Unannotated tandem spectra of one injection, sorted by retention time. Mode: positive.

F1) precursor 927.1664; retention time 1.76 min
mz <- c(161.017, 257.046, 309.170, 538.818, 607.991, 618.862, 640.753, 644.864, 646.300, 646.482, 694.135, 716.764, 770.841, 812.955, 820.626, 827.480, 828.407, 828.522, 845.046, 854.768, 880.426, 921.839, 921.972, 923.010, 923.296, 924.010, 925.010, 925.256, 927.169)
intensity <- c(7, 19, 23, 15, 9, 18, 7, 13, 31, 6, 13, 6, 23, 18, 8, 20, 27, 3, 15, 22, 16, 18, 15, 100, 10, 71, 9, 8, 7)

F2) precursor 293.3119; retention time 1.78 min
mz <- c(108.081, 115.051, 123.044, 139.040, 140.102, 147.046, 156.992, 158.114, 160.016, 160.138, 167.033, 207.065, 208.985, 210.168, 220.932, 228.836, 238.993, 249.123, 253.115, 273.213, 276.873)
intensity <- c(9, 16, 39, 21, 26, 21, 28, 22, 20, 100, 17, 15, 12, 5, 11, 20, 17, 26, 15, 22, 15)

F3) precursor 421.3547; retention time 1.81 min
mz <- c(138.072, 235.258, 237.007, 247.020, 253.086, 274.056, 274.848, 291.084, 307.922, 310.925, 336.170, 357.102, 375.220)
intensity <- c(87, 96, 76, 73, 78, 13, 98, 80, 76, 62, 100, 78, 71)

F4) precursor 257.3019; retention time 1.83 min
mz <- c(155.106, 190.987, 192.930, 193.124, 219.008, 229.218, 233.197, 239.135, 239.156, 240.133, 254.951, 255.234)
intensity <- c(66, 69, 86, 76, 100, 93, 10, 58, 24, 64, 47, 88)

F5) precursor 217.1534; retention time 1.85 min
mz <- c(113.961, 163.913, 165.087, 175.116, 176.994, 201.113, 204.106)
intensity <- c(44, 7, 51, 74, 75, 59, 100)

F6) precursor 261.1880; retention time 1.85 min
mz <- c(115.077, 135.042, 164.895, 164.987, 168.967, 181.087, 215.986, 220.941)
intensity <- c(93, 94, 49, 84, 75, 100, 22, 96)

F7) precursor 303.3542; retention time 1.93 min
mz <- c(130.999, 137.057, 159.986, 216.899, 238.013, 242.978, 257.946, 266.140, 285.273)
intensity <- c(38, 100, 17, 39, 35, 37, 21, 32, 24)

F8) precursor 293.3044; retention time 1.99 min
mz <- c(101.109, 115.907, 123.042, 139.040, 140.038, 143.056, 147.048, 148.042, 154.858, 160.061, 160.130, 160.170, 161.130, 165.055, 166.060, 168.892, 177.904, 204.061, 208.068, 209.068, 226.872, 230.954, 247.865, 250.003, 257.135, 273.211, 277.191, 291.082, 291.238)
intensity <- c(43, 34, 95, 100, 41, 19, 36, 31, 42, 31, 72, 44, 42, 73, 27, 36, 18, 38, 32, 49, 34, 30, 34, 35, 28, 18, 33, 49, 30)

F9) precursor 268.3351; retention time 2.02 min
mz <- c(95.083, 123.112, 126.957, 147.111, 150.129, 169.053, 170.978, 177.003, 194.071, 196.169, 201.856, 207.030, 214.984, 219.963, 225.095, 225.756, 226.872, 227.097, 239.120, 248.947, 250.104, 251.081, 252.169, 266.101)
intensity <- c(61, 68, 52, 52, 63, 18, 73, 64, 75, 43, 86, 50, 84, 100, 63, 30, 50, 70, 77, 57, 59, 79, 54, 61)

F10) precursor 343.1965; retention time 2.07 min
mz <- c(97.988, 153.054, 185.077, 193.085, 195.084, 221.033, 242.039, 244.892, 249.972, 288.082, 295.098, 299.056, 316.087)
intensity <- c(50, 93, 54, 41, 66, 86, 32, 55, 100, 61, 64, 79, 71)

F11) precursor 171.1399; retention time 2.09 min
mz <- c(80.065, 109.029, 125.060, 129.073, 131.969, 132.005, 137.066, 141.054, 146.051, 151.074, 153.088, 164.793, 169.050, 169.081)
intensity <- c(44, 51, 72, 54, 75, 51, 100, 79, 57, 57, 57, 59, 54, 40)

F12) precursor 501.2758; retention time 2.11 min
mz <- c(85.029, 138.030, 179.943, 183.028, 270.845, 274.122, 278.790, 285.858, 314.934, 315.129, 330.833, 331.090, 341.996, 344.045, 346.159, 365.757, 371.088, 375.848, 376.200, 390.799, 400.965, 412.057, 416.955, 462.981, 490.329)
intensity <- c(61, 53, 88, 86, 71, 88, 55, 73, 24, 100, 92, 63, 76, 65, 53, 10, 73, 82, 59, 69, 43, 69, 78, 63, 71)

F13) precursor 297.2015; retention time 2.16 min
mz <- c(137.057, 143.983, 150.075, 155.017, 161.110, 171.110, 177.955, 184.069, 191.972, 200.873, 201.008, 209.045, 215.037, 217.049, 231.027, 233.954, 238.007, 239.095, 239.246, 249.082, 249.158, 256.032, 256.147, 257.247, 258.033, 258.269, 261.097, 285.790, 289.046, 295.119, 295.211)
intensity <- c(38, 46, 45, 19, 27, 25, 9, 34, 24, 25, 33, 41, 16, 36, 44, 32, 50, 30, 27, 26, 21, 34, 29, 100, 20, 12, 40, 16, 10, 41, 12)

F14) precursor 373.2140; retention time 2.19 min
mz <- c(208.002, 226.025, 235.937, 242.997, 269.083, 278.014, 311.248, 326.069, 332.111, 345.083, 371.115, 371.167)
intensity <- c(78, 46, 87, 61, 39, 85, 63, 68, 9, 67, 59, 100)

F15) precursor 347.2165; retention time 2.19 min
mz <- c(77.910, 91.867, 110.034, 125.060, 126.066, 139.042, 141.095, 153.056, 154.059, 154.168, 163.035, 165.049, 170.069, 185.031, 185.080, 185.194, 186.079, 186.969, 187.079, 193.046, 202.144, 205.011, 206.035, 209.051, 217.131, 221.083, 226.138, 243.000, 252.094, 253.112, 277.145, 289.117, 290.224, 328.961)
intensity <- c(16, 11, 5, 48, 13, 26, 13, 46, 29, 4, 12, 16, 19, 16, 100, 7, 10, 16, 16, 15, 13, 11, 17, 10, 12, 17, 13, 14, 15, 10, 14, 9, 9, 13)

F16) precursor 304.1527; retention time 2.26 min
mz <- c(82.055, 118.082, 137.058, 138.065, 155.029, 168.040, 183.061, 186.969, 204.866, 205.867, 244.099, 246.865, 248.041, 253.140, 259.066, 261.062, 261.091, 263.001, 268.071, 275.884, 277.079, 277.897, 284.041, 304.149)
intensity <- c(41, 18, 75, 33, 38, 46, 25, 16, 38, 28, 34, 29, 50, 26, 81, 18, 36, 18, 100, 28, 43, 28, 34, 34)

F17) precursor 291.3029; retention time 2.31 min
mz <- c(110.975, 123.119, 128.991, 140.107, 154.057, 158.114, 160.130, 185.080, 208.990, 231.232, 252.972, 253.178, 255.981, 265.011, 269.066, 273.220, 289.140, 289.209)
intensity <- c(25, 25, 14, 49, 26, 38, 100, 33, 32, 36, 26, 14, 35, 26, 42, 83, 23, 37)

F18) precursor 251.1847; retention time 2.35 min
mz <- c(82.957, 128.982, 130.999, 138.081, 141.168, 174.067, 175.999, 189.097, 193.987, 203.073, 205.077, 209.013, 209.863, 223.105, 230.069, 232.071, 235.237, 238.056, 246.249, 249.120)
intensity <- c(51, 22, 27, 69, 75, 51, 69, 64, 15, 69, 60, 91, 22, 84, 100, 64, 67, 71, 69, 51)

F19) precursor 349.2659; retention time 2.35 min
mz <- c(124.050, 125.059, 126.066, 127.039, 134.094, 160.139, 181.095, 185.081, 186.083, 211.026, 211.074, 216.103, 218.170, 224.985, 232.001, 235.045, 262.304, 263.081, 272.136, 274.086, 275.098, 275.970, 279.020, 305.828, 306.040, 307.266, 314.797, 327.065, 329.213, 331.256, 346.085)
intensity <- c(77, 59, 60, 54, 15, 64, 51, 96, 100, 79, 37, 36, 50, 47, 74, 44, 32, 45, 73, 88, 45, 54, 47, 58, 54, 53, 69, 73, 47, 46, 60)

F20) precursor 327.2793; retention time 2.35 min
mz <- c(125.062, 126.896, 133.082, 149.102, 150.968, 155.086, 164.959, 178.944, 219.132, 225.098, 226.159, 227.982, 232.098, 235.114, 239.141, 252.065, 259.063, 262.872, 266.150, 267.115, 267.925, 268.847, 285.279, 286.292, 293.031, 303.286, 325.161)
intensity <- c(13, 17, 32, 29, 31, 22, 25, 27, 26, 31, 32, 38, 18, 27, 8, 45, 51, 10, 29, 30, 38, 15, 100, 22, 16, 29, 22)

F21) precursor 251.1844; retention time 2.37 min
mz <- c(91.060, 97.045, 97.862, 115.962, 128.892, 157.047, 167.084, 186.018, 187.053, 189.017, 194.001, 194.043, 194.226, 204.004, 207.025, 208.036, 209.848, 212.036, 221.027, 222.138, 222.927, 225.173, 232.077, 233.075, 234.076, 234.128, 249.123, 251.181)
intensity <- c(10, 61, 66, 68, 75, 93, 66, 88, 71, 59, 59, 17, 85, 71, 63, 63, 75, 90, 64, 19, 75, 100, 97, 68, 66, 63, 88, 78)

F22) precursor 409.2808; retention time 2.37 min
mz <- c(187.072, 199.064, 221.122, 222.903, 259.092, 311.894, 312.953, 323.222, 335.077, 336.955, 342.250, 343.123, 348.829, 361.133, 361.159, 379.766, 391.224, 409.283)
intensity <- c(51, 58, 53, 61, 76, 26, 38, 41, 58, 50, 67, 41, 55, 59, 54, 67, 74, 100)

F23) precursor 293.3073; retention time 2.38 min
mz <- c(95.911, 123.046, 141.909, 143.917, 160.131, 160.949, 161.138, 179.071, 200.901, 204.886, 205.947, 208.987, 209.039, 216.915, 221.083, 226.007, 227.946, 241.133, 245.896, 246.139, 250.214, 266.279, 273.217, 274.073, 276.076, 282.089, 291.113)
intensity <- c(36, 38, 42, 5, 100, 32, 38, 43, 25, 31, 28, 14, 34, 4, 34, 36, 33, 27, 31, 31, 28, 26, 42, 35, 30, 46, 30)

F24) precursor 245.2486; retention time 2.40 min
mz <- c(88.946, 95.052, 128.948, 182.864, 196.942, 197.134, 198.127, 204.920, 211.124, 224.988, 225.146, 235.827, 243.083, 243.145)
intensity <- c(74, 94, 61, 28, 87, 100, 54, 96, 57, 85, 74, 35, 76, 33)

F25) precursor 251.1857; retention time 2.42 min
mz <- c(113.961, 128.951, 149.958, 151.928, 154.977, 189.130, 191.100, 217.146, 246.883, 249.070, 249.109, 249.142)
intensity <- c(55, 57, 51, 100, 54, 57, 62, 62, 62, 82, 63, 49)

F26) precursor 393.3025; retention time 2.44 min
mz <- c(120.063, 149.026, 154.018, 158.973, 167.028, 207.025, 218.994, 239.089, 241.146, 243.046, 243.736, 252.982, 284.004, 295.191, 302.019, 308.143, 310.175, 311.164, 314.222, 328.950, 330.174, 335.099, 341.154, 347.134, 347.193, 348.198, 349.068, 349.190, 356.764, 359.068, 363.144, 376.003, 382.661, 390.906, 391.102, 391.134)
intensity <- c(95, 100, 62, 83, 76, 59, 52, 59, 50, 69, 76, 45, 60, 47, 31, 50, 79, 59, 57, 62, 55, 38, 74, 69, 62, 69, 34, 48, 36, 52, 57, 57, 66, 48, 53, 57)

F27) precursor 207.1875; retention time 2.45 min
mz <- c(93.074, 109.066, 114.010, 139.975, 146.998, 149.094, 160.987, 168.170, 175.029, 205.100)
intensity <- c(51, 100, 85, 62, 77, 62, 61, 8, 25, 67)

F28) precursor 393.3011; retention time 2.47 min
mz <- c(129.052, 141.005, 147.044, 168.074, 263.007, 265.232, 289.166, 303.012, 303.834, 305.786, 313.073, 321.051, 329.174, 332.133, 333.164, 334.091, 347.178, 360.037, 362.882, 367.769, 367.979, 368.421, 370.180, 373.249)
intensity <- c(69, 62, 47, 71, 64, 59, 9, 69, 57, 26, 100, 79, 43, 33, 74, 40, 69, 67, 55, 57, 55, 14, 78, 64)

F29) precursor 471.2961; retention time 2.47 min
mz <- c(105.959, 133.093, 174.098, 201.116, 217.046, 232.071, 253.093, 267.128, 271.044, 285.128, 299.094, 300.096, 338.059, 342.047, 373.165, 380.053, 393.147, 400.121, 409.191, 412.098, 413.108, 413.267, 426.915, 431.234, 456.191, 458.169, 468.254, 469.163, 469.216, 469.279, 469.370)
intensity <- c(41, 40, 47, 78, 76, 41, 72, 88, 74, 50, 81, 49, 32, 57, 44, 100, 54, 60, 22, 82, 34, 63, 76, 37, 47, 40, 47, 66, 62, 65, 69)

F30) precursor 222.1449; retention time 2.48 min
mz <- c(94.943, 102.943, 134.025, 141.961, 160.134, 172.932, 174.001, 176.168, 181.050, 194.992, 199.067, 200.056, 206.075, 207.179, 209.114, 213.973, 218.014)
intensity <- c(100, 98, 79, 88, 58, 90, 81, 65, 92, 85, 69, 87, 94, 90, 79, 77, 31)

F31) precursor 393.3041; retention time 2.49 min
mz <- c(118.979, 149.021, 191.901, 193.088, 199.061, 209.082, 227.085, 229.086, 243.077, 255.813, 277.178, 278.936, 279.109, 284.826, 299.955, 333.058, 335.110, 337.065, 339.205, 354.216, 391.137)
intensity <- c(42, 100, 38, 37, 46, 51, 36, 45, 36, 47, 42, 33, 99, 44, 18, 31, 28, 48, 44, 44, 51)

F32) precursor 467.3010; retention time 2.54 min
mz <- c(99.048, 137.059, 194.098, 241.087, 243.093, 265.141, 266.143, 287.124, 295.071, 311.136, 311.195, 315.061, 325.114, 339.201, 353.030, 357.211, 358.411, 359.139, 369.185, 381.427, 411.177, 428.042, 445.687, 447.183, 451.113, 457.011, 465.429)
intensity <- c(86, 69, 79, 52, 69, 64, 59, 47, 17, 67, 67, 60, 86, 76, 79, 53, 53, 55, 71, 19, 71, 59, 66, 81, 50, 53, 100)

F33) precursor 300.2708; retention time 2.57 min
mz <- c(98.894, 115.043, 171.110, 192.110, 193.043, 193.135, 202.110, 204.926, 212.007, 212.865, 216.123, 217.125, 227.022, 227.853, 238.959, 239.236, 256.055, 257.247, 258.251, 261.879, 266.013, 275.253, 277.035, 277.078, 277.884, 280.950, 281.174, 298.162)
intensity <- c(84, 69, 64, 61, 100, 31, 64, 69, 67, 95, 100, 70, 36, 80, 66, 34, 69, 56, 69, 77, 48, 43, 72, 77, 34, 59, 69, 39)

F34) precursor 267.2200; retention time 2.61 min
mz <- c(165.074, 201.017, 209.105, 209.949, 213.167, 215.799, 218.970, 226.087, 227.052, 228.794, 229.173, 247.953, 251.238, 260.191, 265.100, 265.138)
intensity <- c(65, 45, 42, 38, 55, 28, 55, 51, 80, 86, 20, 59, 76, 42, 69, 100)

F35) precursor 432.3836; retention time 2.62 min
mz <- c(87.935, 133.084, 136.973, 175.010, 175.042, 201.076, 207.093, 269.069, 271.083, 274.910, 306.862, 311.153, 325.100, 327.195, 330.145, 335.044, 340.944, 361.284, 375.112, 379.096, 390.024, 401.140, 401.679, 414.448, 415.254, 416.253, 417.264)
intensity <- c(19, 17, 31, 19, 21, 19, 7, 24, 16, 19, 11, 14, 23, 20, 22, 13, 16, 16, 23, 19, 18, 19, 26, 20, 100, 19, 20)

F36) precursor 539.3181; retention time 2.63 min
mz <- c(99.005, 165.051, 167.079, 181.045, 189.094, 209.154, 213.107, 235.103, 248.913, 257.107, 265.932, 273.102, 279.126, 291.150, 313.087, 326.954, 341.055, 343.244, 348.729, 367.738, 387.009, 393.044, 395.482, 397.043, 414.003, 446.982, 453.886, 473.682, 480.477, 483.175, 485.749, 489.483, 498.985, 507.514, 515.985, 536.128)
intensity <- c(49, 59, 70, 67, 100, 65, 94, 54, 64, 64, 67, 38, 82, 65, 27, 49, 67, 40, 81, 49, 67, 82, 67, 67, 82, 38, 17, 35, 78, 54, 16, 62, 56, 54, 65, 46)

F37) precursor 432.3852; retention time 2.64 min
mz <- c(154.089, 174.784, 184.077, 207.145, 209.074, 221.134, 243.080, 253.004, 257.138, 266.189, 279.096, 297.156, 334.960, 358.001, 361.242, 367.189, 370.173, 388.223, 396.131, 397.241, 402.265, 404.267, 412.461, 413.161, 415.248, 415.276, 416.261, 417.260, 418.215, 423.952, 425.055, 429.253, 430.224)
intensity <- c(28, 9, 47, 26, 24, 20, 34, 35, 30, 36, 42, 38, 12, 34, 42, 33, 20, 30, 27, 12, 34, 25, 22, 27, 100, 47, 36, 30, 23, 13, 20, 21, 32)

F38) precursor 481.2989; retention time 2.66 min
mz <- c(124.048, 134.043, 137.060, 137.908, 138.088, 139.044, 151.032, 165.067, 169.060, 194.856, 197.042, 208.051, 209.054, 217.081, 222.067, 224.080, 233.857, 270.095, 271.092, 275.056, 282.092, 297.117, 304.125, 315.119, 316.126, 319.108, 324.143, 387.103, 389.059, 391.913, 406.077, 409.054, 420.146, 433.166, 443.208, 463.187)
intensity <- c(22, 29, 87, 24, 32, 28, 25, 31, 25, 33, 34, 31, 20, 30, 25, 29, 20, 26, 24, 27, 23, 50, 38, 100, 22, 22, 30, 22, 24, 23, 39, 32, 24, 25, 29, 22)

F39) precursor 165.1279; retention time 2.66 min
mz <- c(114.142, 125.983, 126.954, 131.047, 131.953, 139.982, 141.024, 147.976, 153.049)
intensity <- c(92, 31, 96, 81, 83, 81, 85, 77, 100)

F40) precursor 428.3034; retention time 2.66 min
mz <- c(184.075, 197.045, 211.029, 212.045, 220.158, 249.139, 263.999, 265.138, 269.131, 281.141, 295.194, 300.945, 301.103, 312.067, 313.083, 327.360, 338.173, 348.105, 370.027, 371.169, 393.257, 406.246, 408.459, 411.226, 411.670, 415.250, 426.225, 426.295)
intensity <- c(79, 70, 72, 81, 64, 68, 64, 77, 66, 68, 83, 53, 57, 70, 100, 17, 57, 60, 58, 43, 51, 60, 75, 64, 38, 17, 60, 53)

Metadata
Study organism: Homo sapiens
Instrument: maXis
Title: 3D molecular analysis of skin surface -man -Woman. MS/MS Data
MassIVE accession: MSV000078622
